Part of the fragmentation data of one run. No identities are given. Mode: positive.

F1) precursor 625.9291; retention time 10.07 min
(133.087,66.89); (144.079,56.88); (177.112,64.45); (210.113,27.69); (283.261,100.00); (311.293,34.06); (377.209,55.13); (463.254,34.06)

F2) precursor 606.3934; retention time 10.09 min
(144.077,4.76); (177.113,3.40); (188.104,2.87); (221.140,2.29); (377.214,5.65); (569.308,2.18); (603.442,70.36); (604.445,53.17); (606.391,100.00)

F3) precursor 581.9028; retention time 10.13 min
(133.087,73.39); (144.077,100.00); (166.087,48.39); (177.113,28.42); (188.106,25.42); (265.171,21.97); (283.261,78.61); (284.262,33.28); (368.350,36.08); (375.208,25.42); (377.215,43.95); (419.228,22.78); (421.240,24.19); (471.332,24.60); (485.347,23.39); (569.318,29.44)

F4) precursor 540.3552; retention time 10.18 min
(133.086,3.49); (144.077,4.23); (166.093,1.96); (283.264,2.87); (333.189,3.05); (375.193,2.04); (377.215,5.77); (421.240,4.63); (481.255,2.22); (485.348,1.96); (540.355,100.00)

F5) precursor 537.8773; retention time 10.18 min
(133.087,90.72); (144.078,84.62); (166.087,42.80); (177.112,100.00); (188.103,40.33); (283.263,42.31); (333.193,62.60); (375.201,27.39); (377.212,81.88); (413.291,29.10); (419.222,32.76)

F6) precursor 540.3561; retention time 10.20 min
(133.088,6.74); (144.078,9.03); (166.090,5.55); (177.114,3.23); (283.264,2.94); (331.183,2.71); (377.212,4.80); (540.354,100.00)

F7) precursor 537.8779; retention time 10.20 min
(133.087,100.00); (144.076,32.06); (177.112,41.58); (221.142,32.45); (283.262,23.12); (333.187,32.45); (377.217,30.83); (399.287,21.50); (413.294,22.11); (421.239,32.86)

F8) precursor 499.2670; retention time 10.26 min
(142.942,5.38); (496.327,50.44); (496.831,70.07); (497.330,27.05); (499.266,100.00)

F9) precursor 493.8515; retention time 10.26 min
(133.087,100.00); (144.075,53.47); (166.097,49.80); (177.113,62.06); (221.134,47.34); (333.191,70.61); (377.225,56.74); (419.217,51.03); (481.261,66.94); (485.343,50.20)

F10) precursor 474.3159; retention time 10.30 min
(133.088,5.46); (166.089,6.29); (397.328,15.04); (471.365,99.76); (472.368,57.96); (474.316,100.00)

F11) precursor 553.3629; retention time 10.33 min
(109.103,4.58); (133.086,11.52); (166.091,10.58); (177.114,6.21); (311.292,8.83); (312.303,5.53); (393.209,7.07); (437.230,4.75); (553.363,100.00)

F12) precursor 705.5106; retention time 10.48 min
(705.512,100.00)

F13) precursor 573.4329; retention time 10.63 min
(573.432,100.00)

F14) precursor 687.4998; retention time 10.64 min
(687.501,100.00)

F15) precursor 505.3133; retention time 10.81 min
(385.294,100.00); (386.294,30.37); (387.300,7.10); (505.310,13.27)

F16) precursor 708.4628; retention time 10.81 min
(133.089,6.61); (144.077,4.99); (166.092,6.03); (177.113,3.39); (188.104,3.63); (708.461,100.00)

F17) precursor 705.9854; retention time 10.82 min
(133.086,84.18); (144.074,74.90); (166.091,63.38); (177.112,100.00); (188.103,51.46); (221.138,39.60); (314.242,39.28)

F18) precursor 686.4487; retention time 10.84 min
(133.085,3.90); (144.076,6.38); (177.113,4.38); (188.102,2.77); (421.233,3.93); (639.350,3.11); (684.461,3.16); (686.449,100.00)

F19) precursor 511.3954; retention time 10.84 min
(511.395,100.00)

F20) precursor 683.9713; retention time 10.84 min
(133.085,100.00); (144.078,53.56); (166.089,51.17); (177.113,50.10); (188.100,39.04); (210.115,31.45); (333.193,42.31); (377.212,40.14); (421.245,36.67); (657.354,24.29); (681.431,27.98)

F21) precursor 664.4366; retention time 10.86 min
(144.077,3.89); (166.089,4.93); (177.111,6.84); (221.141,4.23); (377.209,3.80); (664.435,100.00)

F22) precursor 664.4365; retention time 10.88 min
(166.089,3.24); (177.112,3.17); (188.106,3.79); (221.141,3.22); (309.282,3.72); (661.473,3.32); (664.436,100.00)

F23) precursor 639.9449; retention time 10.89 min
(133.087,93.16); (144.077,94.87); (166.094,51.71); (177.111,100.00); (188.102,55.13); (199.095,33.52); (283.266,36.35); (311.289,61.67); (333.191,50.00); (377.211,45.73); (421.237,51.71)

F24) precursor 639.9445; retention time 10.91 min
(102.067,24.74); (133.086,86.52); (144.075,72.41); (166.090,51.51); (177.113,100.00); (188.100,40.89); (221.139,29.66); (283.261,36.40); (311.295,27.81); (333.187,45.61); (349.175,22.08); (375.200,21.68); (377.212,39.06); (419.207,23.11); (421.242,39.06); (485.349,30.88); (523.273,24.54); (557.390,23.52)

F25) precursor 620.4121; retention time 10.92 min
(133.087,6.02); (144.077,10.57); (166.088,4.49); (177.113,5.71); (377.213,4.24); (419.224,4.58); (421.237,4.63); (617.450,4.61); (620.409,100.00)

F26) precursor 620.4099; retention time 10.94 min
(133.086,4.58); (144.077,4.24); (166.090,2.62); (177.111,4.67); (210.118,1.64); (377.219,2.74); (421.237,2.46); (485.342,2.89); (613.335,1.96); (617.464,1.72); (618.448,2.53); (620.408,100.00)

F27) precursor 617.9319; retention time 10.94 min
(133.086,55.91); (144.077,47.12); (155.099,12.67); (166.090,48.12); (177.112,60.45); (188.100,14.44); (221.140,20.56); (289.165,22.89); (331.169,11.66); (333.189,26.56); (375.205,12.00); (377.215,20.34); (393.200,12.89); (419.229,13.55); (421.234,15.78); (613.340,15.89); (615.439,100.00)

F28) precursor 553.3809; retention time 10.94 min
(173.155,7.82); (553.380,100.00)

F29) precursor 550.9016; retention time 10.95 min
(117.090,82.52); (173.154,100.00)

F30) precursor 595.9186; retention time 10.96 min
(133.087,58.54); (144.077,37.57); (166.091,100.00); (177.114,55.57); (188.101,34.57); (210.115,18.52); (333.186,37.38); (377.213,47.09); (421.237,20.81); (569.318,35.11)

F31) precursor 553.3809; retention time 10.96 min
(173.153,3.55); (313.201,3.36); (553.380,100.00)

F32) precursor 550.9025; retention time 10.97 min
(115.115,47.66); (173.154,100.00)

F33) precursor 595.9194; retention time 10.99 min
(133.087,34.67); (144.078,100.00); (166.093,50.83); (177.115,44.63); (333.197,44.36); (463.243,31.71)

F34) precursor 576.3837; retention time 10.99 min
(133.087,5.67); (144.077,4.22); (166.091,5.45); (188.106,4.28); (210.116,4.03); (421.236,5.89); (576.385,100.00)

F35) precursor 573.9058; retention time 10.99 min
(133.088,48.41); (144.077,31.84); (166.090,45.26); (177.113,100.00); (188.104,30.27); (221.138,48.68); (377.220,37.11); (421.239,31.84); (569.321,60.55); (571.412,44.73)

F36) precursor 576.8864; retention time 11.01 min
(133.086,8.77); (144.077,4.69); (166.088,3.21); (177.113,3.24); (178.117,3.66); (569.310,3.27); (570.312,4.55); (576.884,100.00)

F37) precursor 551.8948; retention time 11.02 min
(102.067,33.25); (124.081,31.05); (133.087,79.20); (144.077,42.07); (166.087,43.53); (173.151,25.93); (177.112,100.00); (188.102,27.64); (210.125,32.28); (221.137,36.67); (369.264,26.42); (377.214,38.38); (419.229,29.59); (525.293,34.96)

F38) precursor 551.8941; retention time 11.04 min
(133.088,98.10); (144.077,58.25); (177.112,100.00); (221.141,34.47); (333.188,50.00); (377.214,69.53); (421.240,36.21); (513.379,21.64); (525.283,40.23)

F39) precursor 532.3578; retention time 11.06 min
(133.085,4.70); (144.077,9.50); (166.091,3.50); (177.113,4.89); (188.103,2.81); (221.138,4.31); (333.182,4.57); (334.185,2.65); (377.218,2.65); (419.222,2.51); (421.234,2.74); (463.251,2.42); (525.289,6.87); (532.356,100.00)

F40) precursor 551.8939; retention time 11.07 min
(133.087,66.02); (144.075,58.11); (166.088,38.72); (177.112,100.00); (188.102,35.55); (221.135,38.09); (377.210,42.85); (483.346,43.16)

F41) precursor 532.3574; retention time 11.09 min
(133.088,2.87); (144.077,10.85); (166.092,3.20); (177.110,5.11); (221.137,3.41); (289.164,4.64); (333.188,5.11); (421.241,5.65); (437.237,3.52); (481.265,3.06); (525.283,3.28); (532.356,100.00)

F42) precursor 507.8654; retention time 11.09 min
(133.087,63.43); (144.075,100.00); (177.113,39.94); (221.137,48.66); (333.192,43.29); (377.213,39.26); (437.230,38.26)

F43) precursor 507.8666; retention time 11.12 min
(133.087,48.02); (144.075,33.72); (166.090,65.43); (177.113,100.00); (188.103,36.79); (221.136,35.40); (391.191,30.05); (421.236,54.79); (481.262,46.90); (482.265,32.03)

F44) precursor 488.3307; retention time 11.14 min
(144.076,5.44); (166.086,6.65); (177.111,5.83); (481.260,4.61); (485.381,5.09); (488.329,100.00)

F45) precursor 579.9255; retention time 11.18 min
(173.153,100.00); (231.193,73.24)

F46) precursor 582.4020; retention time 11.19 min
(173.155,4.82); (582.400,100.00)

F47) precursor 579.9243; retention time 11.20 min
(115.114,37.01); (173.152,100.00); (429.273,40.36)

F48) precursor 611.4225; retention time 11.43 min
(117.092,2.25); (173.155,4.38); (231.201,2.45); (611.423,100.00)

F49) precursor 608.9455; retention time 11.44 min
(173.154,100.00)

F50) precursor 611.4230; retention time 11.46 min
(115.113,1.15); (173.153,4.42); (174.157,1.05); (231.197,1.20); (311.219,1.05); (369.262,1.72); (387.271,1.85); (611.423,100.00)

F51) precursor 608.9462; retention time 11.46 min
(115.111,58.84); (173.156,100.00); (174.161,52.20); (231.199,83.20); (369.263,88.92); (429.282,48.68)

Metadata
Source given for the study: Homo sapiens
Acquired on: maXis
Health: asthma
Material: child mattress dust
Data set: Mattress Dust
